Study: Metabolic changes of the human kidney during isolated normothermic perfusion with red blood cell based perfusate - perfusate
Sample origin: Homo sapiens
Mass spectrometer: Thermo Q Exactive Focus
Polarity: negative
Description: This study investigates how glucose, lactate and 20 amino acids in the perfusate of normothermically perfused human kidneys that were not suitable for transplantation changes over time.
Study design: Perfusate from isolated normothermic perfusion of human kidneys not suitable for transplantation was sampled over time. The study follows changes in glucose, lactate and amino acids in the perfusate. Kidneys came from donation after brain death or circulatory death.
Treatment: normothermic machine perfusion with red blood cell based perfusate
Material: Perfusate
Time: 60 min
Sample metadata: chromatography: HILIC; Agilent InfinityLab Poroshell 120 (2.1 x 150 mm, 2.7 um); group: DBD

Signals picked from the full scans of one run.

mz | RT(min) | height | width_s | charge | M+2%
156.940 | 0.29 | 8.6e4 | 1 | - | -
187.051 | 0.29 | 8.2e4 | 15 | - | -
346.993 | 0.29 | 8.1e4 | 2 | - | -
448.999 | 0.29 | 8.0e4 | 2 | - | -
223.872 | 0.29 | 7.5e4 | 6 | - | -
247.892 | 0.29 | 7.0e4 | 3 | - | -
225.928 | 0.29 | 6.5e4 | 2 | - | -
83.025 | 0.29 | 6.0e4 | 3 | - | -
182.909 | 0.29 | 5.9e4 | 3 | - | -
199.851 | 0.29 | 4.6e4 | 2 | - | -
259.937 | 0.29 | 4.5e4 | 2 | - | -
126.031 | 0.29 | 4.4e4 | 2 | - | -
279.960 | 0.29 | 4.3e4 | 3 | - | -
210.999 | 0.29 | 4.0e4 | 1 | - | -
215.859 | 0.29 | 3.9e4 | 1 | - | -
202.906 | 0.29 | 3.8e4 | 3 | - | -
147.004 | 0.29 | 3.7e4 | 69 | - | -
153.992 | 0.29 | 3.7e4 | 4 | - | -
148.970 | 0.29 | 3.5e4 | 8 | - | -
179.935 | 0.29 | 3.3e4 | 3 | - | -
138.890 | 0.29 | 3.3e4 | 10 | - | -
234.819 | 0.30 | 1.8e5 | 1 | - | -
257.939 | 0.30 | 1.4e5 | 8 | - | -
221.874 | 0.30 | 1.2e5 | 7 | - | -
156.005 | 0.30 | 1.0e5 | 71 | - | -
394.867 | 0.30 | 6.4e4 | 10 | - | -
284.958 | 0.30 | 6.1e4 | 2 | - | -
111.000 | 0.30 | 5.5e4 | 2 | - | -
292.837 | 0.30 | 5.3e4 | 2 | - | -
90.010 | 0.30 | 3.9e4 | 3 | - | -
281.983 | 0.30 | 3.8e4 | 2 | - | -
488.992 | 0.30 | 3.2e4 | 3 | - | -
264.944 | 0.30 | 3.0e4 | 14 | - | -
137.892 | 0.30 | 1.4e5 | 11 | - | -
209.933 | 0.30 | 1.2e5 | 3 | - | -
247.990 | 0.30 | 6.5e4 | 4 | - | -
177.908 | 0.30 | 6.3e4 | 2 | - | -
155.046 | 0.30 | 4.4e4 | 5 | - | -
240.902 | 0.30 | 3.7e4 | 1 | - | -
166.914 | 0.31 | 1.9e5 | 2 | - | -
149.061 | 0.31 | 1.7e5 | 2 | - | -
165.055 | 0.31 | 1.2e5 | 2 | - | -
136.040 | 0.31 | 9.2e4 | 2 | - | -
85.029 | 0.31 | 8.1e4 | 15 | - | -
231.943 | 0.31 | 7.8e4 | 4 | - | -
181.014 | 0.31 | 7.4e4 | 2 | - | -
199.076 | 0.31 | 7.1e4 | 2 | - | -
228.066 | 0.31 | 7.0e4 | 2 | - | -
201.055 | 0.31 | 6.9e4 | 2 | - | -
88.004 | 0.31 | 6.8e4 | 5 | - | -
150.056 | 0.31 | 6.3e4 | 2 | - | -
179.071 | 0.31 | 5.8e4 | 2 | - | -
126.056 | 0.31 | 5.7e4 | 2 | - | -
161.061 | 0.31 | 5.5e4 | 2 | - | -
178.051 | 0.31 | 5.5e4 | 2 | - | -
211.076 | 0.31 | 5.1e4 | 3 | - | -
122.061 | 0.31 | 4.9e4 | 2 | - | -
183.898 | 0.31 | 4.9e4 | 2 | - | -
132.045 | 0.31 | 4.8e4 | 2 | - | -
255.066 | 0.31 | 4.7e4 | 2 | - | -
108.045 | 0.31 | 4.6e4 | 2 | - | -
177.092 | 0.31 | 4.3e4 | 2 | - | -
108.022 | 0.31 | 4.3e4 | 3 | - | -
127.076 | 0.31 | 4.2e4 | 3 | - | -
155.071 | 0.31 | 3.9e4 | 2 | - | -
193.087 | 0.31 | 3.9e4 | 3 | - | -
191.107 | 0.31 | 3.9e4 | 72 | - | -
195.029 | 0.31 | 3.8e4 | 2 | - | -
319.097 | 0.31 | 3.8e4 | 2 | - | -
167.035 | 0.31 | 3.7e4 | 2 | - | -
144.045 | 0.31 | 3.7e4 | 4 | - | -
153.019 | 0.31 | 3.7e4 | 2 | - | -
185.896 | 0.31 | 3.6e4 | 3 | - | -
99.045 | 0.31 | 3.6e4 | 2 | - | -
161.024 | 0.31 | 3.5e4 | 2 | - | -
141.092 | 0.31 | 3.4e4 | 2 | - | -
152.072 | 0.31 | 3.4e4 | 2 | - | -
153.056 | 0.31 | 3.3e4 | 2 | - | -
131.035 | 0.31 | 3.3e4 | 3 | - | -
333.076 | 0.31 | 3.2e4 | 2 | - | -
114.056 | 0.31 | 3.2e4 | 15 | - | -
205.087 | 0.31 | 3.1e4 | 2 | - | -
178.087 | 0.31 | 3.0e4 | 2 | - | -
187.097 | 0.31 | 3.0e4 | 20 | - | -
289.087 | 0.32 | 1.9e5 | 2 | 1 | -
243.066 | 0.32 | 1.9e5 | 2 | - | -
227.071 | 0.32 | 1.7e5 | 2 | - | -
381.113 | 0.32 | 1.7e5 | 2 | 1 | -
397.108 | 0.32 | 1.6e5 | 2 | 1 | -
460.104 | 0.32 | 9.1e4 | 2 | - | -
434.051 | 0.32 | 8.5e4 | 5 | - | -
149.024 | 0.32 | 8.1e4 | 3 | - | -
177.055 | 0.32 | 7.6e4 | 2 | - | -
179.035 | 0.32 | 7.2e4 | 2 | - | -
152.035 | 0.32 | 7.0e4 | 20 | - | -
112.040 | 0.32 | 5.5e4 | 3 | - | -
193.050 | 0.32 | 5.0e4 | 2 | - | -
98.025 | 0.32 | 4.8e4 | 3 | - | -
191.071 | 0.32 | 4.5e4 | 2 | - | -
241.087 | 0.32 | 4.1e4 | 2 | - | -
